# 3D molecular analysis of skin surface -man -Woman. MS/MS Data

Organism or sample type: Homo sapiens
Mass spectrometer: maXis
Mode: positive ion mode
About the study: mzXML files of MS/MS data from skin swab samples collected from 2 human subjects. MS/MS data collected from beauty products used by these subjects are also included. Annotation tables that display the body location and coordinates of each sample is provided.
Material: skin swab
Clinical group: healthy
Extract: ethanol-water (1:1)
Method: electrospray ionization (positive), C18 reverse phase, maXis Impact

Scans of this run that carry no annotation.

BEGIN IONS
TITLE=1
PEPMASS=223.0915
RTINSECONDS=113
134.9411 38
141.9560 35
153.9183 39
177.0100 34
183.9205 36
192.0926 53
198.1386 48
202.0515 60
221.0808 35
223.0899 100
END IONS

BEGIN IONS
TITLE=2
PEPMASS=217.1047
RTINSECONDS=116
144.0765 20
145.9410 18
163.0213 26
175.8812 19
183.0983 17
183.1360 20
185.9340 21
199.1118 23
215.0809 19
217.1039 100
END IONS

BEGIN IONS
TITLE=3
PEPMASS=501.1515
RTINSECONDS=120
140.9406 95
290.8174 87
294.0880 89
404.1154 75
405.0801 86
405.3525 77
411.0056 79
424.0301 89
426.3815 71
441.2913 100
END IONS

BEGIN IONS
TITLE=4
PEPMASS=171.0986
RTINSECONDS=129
120.8728 26
126.0334 33
128.9523 25
130.0116 32
132.0029 30
132.0966 26
141.0565 41
153.9973 26
169.0862 26
171.0998 100
END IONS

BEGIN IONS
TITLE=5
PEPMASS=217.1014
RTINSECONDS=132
136.8513 54
155.0065 100
159.1041 58
174.9950 54
176.9252 48
177.9352 48
191.1119 69
198.1554 51
199.0921 52
200.0987 72
END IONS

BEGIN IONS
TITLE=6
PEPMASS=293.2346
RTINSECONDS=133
109.1033 17
114.8498 16
160.1335 100
161.1352 18
224.8828 13
226.8748 12
233.0857 18
273.2184 24
275.0918 14
293.2386 33
END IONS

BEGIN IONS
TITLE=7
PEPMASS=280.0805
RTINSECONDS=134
121.0697 25
183.1413 33
219.0656 33
221.0850 100
232.0599 26
240.1417 27
252.0669 42
259.0609 70
268.0181 38
268.0702 48
END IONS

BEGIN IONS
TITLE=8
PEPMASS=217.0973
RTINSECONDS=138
154.9967 71
155.9918 100
172.8854 67
174.9561 65
176.9571 65
181.0816 77
198.9743 98
199.0922 94
215.1248 46
END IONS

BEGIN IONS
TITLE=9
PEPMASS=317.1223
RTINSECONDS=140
185.0894 41
197.0791 56
209.0810 100
249.0871 40
263.0857 38
268.0672 42
281.1047 68
281.1289 43
299.1093 38
315.2273 96
END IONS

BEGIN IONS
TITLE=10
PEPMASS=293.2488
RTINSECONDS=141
89.9662 19
160.1340 100
161.1360 20
215.0782 21
231.9965 20
255.0206 14
259.9864 14
273.2224 13
274.0665 22
291.1266 15
END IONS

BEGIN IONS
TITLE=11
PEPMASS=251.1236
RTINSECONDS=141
124.9500 13
138.9163 18
147.0853 11
147.1819 17
211.8595 17
229.0505 12
229.0927 20
232.0844 8
235.0437 17
251.1247 100
END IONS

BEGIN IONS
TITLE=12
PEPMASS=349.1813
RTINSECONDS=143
112.9109 7
136.0369 7
209.0417 10
218.1771 8
234.0866 8
240.0309 11
257.2436 8
293.1197 7
317.8420 8
349.1822 100
END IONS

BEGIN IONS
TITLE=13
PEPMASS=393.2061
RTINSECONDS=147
149.0199 13
150.0298 12
151.9887 18
191.0762 13
216.0920 15
231.9994 17
273.0558 14
352.9797 12
374.2362 17
393.2115 100
END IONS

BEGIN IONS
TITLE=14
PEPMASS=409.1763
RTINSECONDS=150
161.0632 31
200.9442 33
257.1862 25
325.2360 44
348.9533 27
362.0180 29
368.2202 25
369.0493 28
391.1551 28
409.1816 100
END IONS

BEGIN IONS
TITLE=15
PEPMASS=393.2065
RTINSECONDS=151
105.0713 7
120.0756 7
148.1297 10
149.0277 14
170.9388 7
229.1106 6
263.0695 7
303.0769 6
387.2250 7
393.2099 100
END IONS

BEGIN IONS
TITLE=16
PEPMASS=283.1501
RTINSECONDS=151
123.0795 40
153.0579 66
173.0712 52
205.0926 56
243.2202 48
251.0833 50
265.1442 81
281.0821 57
281.1538 48
283.1492 100
END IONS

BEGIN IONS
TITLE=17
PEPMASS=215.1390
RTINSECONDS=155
153.0554 70
158.0341 87
174.9934 68
196.0209 74
198.1134 83
198.1835 77
200.8511 74
213.0225 100
END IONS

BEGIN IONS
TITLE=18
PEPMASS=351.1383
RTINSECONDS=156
172.9508 18
213.0400 24
218.1801 14
224.9964 13
267.1588 14
302.1873 13
307.8910 20
311.1647 17
349.1858 20
351.1408 100
END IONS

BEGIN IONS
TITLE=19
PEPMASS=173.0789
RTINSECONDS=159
121.0041 28
125.9909 25
127.8361 28
129.0902 33
130.0077 28
132.0097 35
158.0088 33
173.0792 100
END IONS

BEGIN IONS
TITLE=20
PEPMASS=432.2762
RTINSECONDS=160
138.0636 25
177.1344 35
184.9908 22
348.2173 24
355.1665 22
403.1438 23
415.2538 100
416.2578 25
429.3247 25
432.2794 88
END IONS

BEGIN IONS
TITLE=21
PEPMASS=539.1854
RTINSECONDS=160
233.9708 12
241.8564 13
411.0701 13
480.4794 16
489.4706 16
498.4849 16
498.9871 21
500.6912 14
500.9940 14
539.1845 100
END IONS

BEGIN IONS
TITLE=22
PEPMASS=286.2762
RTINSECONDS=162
121.0435 77
126.0088 90
177.2166 70
221.1176 72
231.1332 72
243.1642 100
249.1748 73
263.0726 87
284.1825 98
284.2958 77
END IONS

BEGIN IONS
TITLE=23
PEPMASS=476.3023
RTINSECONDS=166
133.0833 20
177.1160 40
206.9837 22
225.7882 22
265.1751 29
416.2798 22
438.0782 23
442.0861 22
459.2810 100
476.3051 32
END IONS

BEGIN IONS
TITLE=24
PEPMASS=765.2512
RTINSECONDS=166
107.0882 34
316.8742 35
339.1089 29
339.9707 30
354.1100 33
367.1365 35
521.2001 30
602.2162 31
762.3042 28
765.2496 100
END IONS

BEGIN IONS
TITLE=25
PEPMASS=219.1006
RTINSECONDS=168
114.9779 34
115.0556 41
135.0499 35
148.0620 43
152.0624 39
174.0641 33
175.0694 34
189.0907 37
194.9387 35
217.1020 100
END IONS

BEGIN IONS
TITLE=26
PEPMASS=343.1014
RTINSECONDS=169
125.0212 26
161.0935 27
181.0502 100
196.0210 29
209.7732 26
212.0942 29
260.9660 37
270.0650 30
307.1268 27
317.1223 29
END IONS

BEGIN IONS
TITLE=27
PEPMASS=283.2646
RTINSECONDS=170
110.9802 56
121.0940 45
181.8994 53
226.1203 47
233.9832 58
244.9895 54
251.1281 48
261.8767 65
265.0196 49
281.1319 100
END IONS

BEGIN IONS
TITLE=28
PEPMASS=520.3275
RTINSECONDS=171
133.0871 30
181.0549 27
265.1526 24
273.1811 24
281.0823 25
379.0219 26
415.2291 27
435.1136 26
503.3018 100
520.3243 91
END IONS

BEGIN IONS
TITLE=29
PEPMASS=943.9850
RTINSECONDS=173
323.0217 25
337.1072 25
380.0994 25
481.0319 28
615.2129 24
638.5462 25
738.4867 23
768.9009 24
922.0077 24
943.9955 100
END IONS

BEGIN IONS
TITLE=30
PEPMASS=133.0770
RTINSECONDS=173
94.9001 12
110.0909 15
110.8774 8
114.0472 12
115.0184 18
116.1137 24
118.8878 8
119.9230 12
129.1151 9
133.0759 100
END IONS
